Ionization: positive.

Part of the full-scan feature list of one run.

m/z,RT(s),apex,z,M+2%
622.148,57,5.1e1,-,-
1163.245,57,4.5e1,-,-
189.039,57,4.1e1,-,-
558.081,57,3.7e1,-,-
411.086,57,3.6e1,-,-
143.037,57,3.3e1,-,-
197.050,57,3.2e1,-,-
495.009,57,1.4e2,-,-
177.041,57,1.2e2,-,-
397.041,57,7.4e1,-,-
367.076,57,4.6e1,-,-
405.012,57,3.5e1,-,-
683.126,57,3.4e1,-,-
592.976,57,3.3e1,-,-
332.556,57,3.1e1,-,-
516.996,58,6.3e1,-,-
531.057,59,6.1e1,-,-
230.991,59,6.1e1,-,-
433.006,59,3.0e1,-,-
482.099,61,3.5e1,-,-
543.124,63,3.8e1,-,-
118.088,63,7.3e1,-,-
158.005,66,3.4e1,-,-
128.951,67,3.1e1,-,-
229.964,67,7.1e1,-,-
128.955,70,3.7e1,-,-
229.954,71,6.1e1,-,-
129.021,71,3.8e1,-,-
141.020,71,8.8e1,-,-
141.961,75,1.5e2,-,-
182.033,75,3.8e1,-,-
118.946,76,3.8e1,-,-
118.087,76,1.4e2,-,-
277.031,78,8.0e1,-,-
130.088,78,5.1e1,-,-
272.113,78,4.2e1,-,-
113.965,80,8.3e1,-,-
128.953,80,5.1e1,-,-
130.969,80,4.4e1,-,-
143.962,80,3.2e1,-,-
158.001,81,4.3e1,-,-
118.943,82,3.6e1,-,-
175.123,83,3.9e1,-,-
158.964,83,7.0e1,1,-
150.059,85,1.2e2,-,-
721.031,85,7.4e1,-,-
311.098,85,6.0e1,-,-
615.160,85,3.9e1,-,-
162.024,86,8.8e1,-,-
311.093,86,5.0e1,-,-
356.076,86,3.5e1,-,-
290.086,86,3.3e1,-,-
340.081,86,1.0e2,1,-
133.035,86,8.0e1,-,-
707.069,86,3.5e1,-,-
233.059,87,1.2e2,-,-
1081.061,87,5.4e1,1,-
415.965,87,4.8e1,-,-
478.023,87,4.8e1,-,-
816.159,87,3.4e1,-,-
104.055,87,3.0e1,-,-
308.519,87,7.6e1,-,-
1081.039,87,3.7e1,1,36
705.063,88,1.3e2,-,-
667.116,88,6.0e1,-,-
1079.037,88,5.8e1,-,-
251.071,88,5.6e1,1,-
308.596,88,3.6e1,-,-
664.090,88,1.1e2,-,-
482.101,88,8.1e1,-,-
1080.051,88,7.8e1,-,-
664.101,89,1.0e2,-,-
428.028,90,3.6e1,-,-
1023.124,90,5.5e1,1,32
335.001,91,3.5e1,-,-
661.082,93,3.5e1,-,-
304.044,93,9.3e1,-,-
362.967,93,6.5e1,-,-
119.037,94,5.8e1,-,-
454.980,94,4.5e1,-,-
790.016,94,3.2e1,-,-
693.024,95,1.2e2,1,37
640.101,95,5.0e1,-,-
1054.038,95,4.4e1,1,-
360.039,95,1.4e2,-,-
692.010,95,6.6e1,-,-
397.986,95,5.3e1,-,-
719.051,95,3.9e1,-,-
413.956,96,9.3e1,-,-
1052.043,96,8.3e1,-,-
663.064,96,8.3e1,-,-
677.057,96,7.8e1,-,-
719.067,96,3.9e1,-,-
319.045,96,3.7e1,-,-
287.967,96,1.1e2,-,-
576.005,96,9.6e1,1,-
625.981,96,3.8e1,-,-
450.016,96,3.5e1,-,-
315.998,96,3.4e1,-,-
451.028,96,3.1e1,-,-
415.956,97,5.6e1,-,-
120.030,97,5.2e1,-,-
790.001,98,3.3e1,-,-
304.041,99,8.8e1,-,-
130.052,99,1.1e2,-,-
211.966,100,9.1e1,-,-
308.094,100,4.9e1,-,-
228.010,101,3.8e1,-,-
228.969,102,7.7e1,-,-
143.961,103,3.3e1,-,-
186.958,106,3.9e1,-,-
186.962,109,4.4e1,-,-
130.012,111,3.2e1,-,-
484.110,112,1.0e2,1,-
182.082,113,1.4e2,-,-
613.147,113,1.4e2,-,-
308.086,113,1.1e2,-,-
355.072,113,6.1e1,-,-
136.078,113,4.7e1,-,-
165.056,113,7.1e1,-,-
241.155,114,3.1e1,-,-
415.159,117,3.1e1,-,-
286.090,118,5.3e1,-,-
265.084,118,5.3e1,-,-
132.104,119,1.5e2,-,-
186.957,119,5.1e1,-,-
138.095,120,3.1e1,-,-
102.015,121,3.5e1,-,-
186.961,122,5.1e1,-,-
143.040,122,3.0e1,-,-
116.071,122,5.5e1,-,-
180.072,122,4.1e1,-,-
366.127,122,3.1e1,-,-
522.192,124,8.1e1,-,-
140.035,124,3.6e1,-,-
613.187,125,4.2e1,-,-
919.273,125,3.4e1,-,-
158.005,125,8.4e1,-,-
130.011,129,3.9e1,-,-
180.091,130,1.5e2,-,-
342.135,130,7.0e1,-,-
124.041,131,1.4e2,-,-
186.956,131,5.3e1,-,-
130.971,132,7.0e1,-,-
102.016,133,3.5e1,-,-
318.044,134,6.1e1,-,-
233.982,134,5.0e1,-,-
145.051,134,3.7e1,-,-
132.050,135,5.7e1,-,-
347.015,135,4.3e1,-,-
427.967,135,3.4e1,-,-
303.087,136,3.1e1,-,-
539.123,138,1.1e2,-,-
540.120,138,6.6e1,-,-
186.957,141,5.7e1,-,-
111.022,141,3.7e1,-,-
146.063,142,1.1e2,-,-
209.044,143,8.2e1,-,-
117.039,144,5.8e1,-,-
197.051,145,4.4e1,-,-
508.140,145,4.1e1,-,-
183.970,145,3.1e1,-,-
192.068,145,3.2e1,-,-
125.024,147,4.1e1,-,-
138.056,147,3.5e1,-,-
102.015,149,3.8e1,-,-
127.040,151,1.0e2,-,-
311.073,151,7.7e1,-,-
109.031,151,3.4e1,-,-
461.956,152,4.6e1,-,-
241.053,153,1.1e2,-,-
454.167,153,4.4e1,-,-
167.093,154,7.8e1,-,-
327.986,156,3.7e1,-,-
342.118,158,3.4e1,-,-
158.083,158,6.3e1,-,-
195.122,159,3.5e1,-,-
162.059,159,3.3e1,-,-
220.119,162,1.2e2,-,-
228.049,164,3.5e1,-,-
282.978,164,6.8e1,-,-
102.018,166,3.9e1,-,-
283.078,169,1.2e2,-,-
174.971,169,6.5e1,-,-
278.123,169,5.1e1,-,-
545.134,169,4.7e1,-,-
225.076,169,3.1e1,-,-
319.124,173,4.1e1,-,-
102.015,175,4.4e1,-,-
113.965,179,1.5e2,-,-
186.959,179,6.9e1,-,-
102.015,181,4.6e1,-,-
182.974,181,4.5e1,-,-
298.095,184,6.3e1,-,-
392.144,187,1.3e2,-,-
381.015,191,3.1e1,-,-
191.035,193,9.3e1,-,-
205.097,193,1.4e2,-,-
154.993,195,3.4e1,-,-
163.075,196,4.4e1,-,-
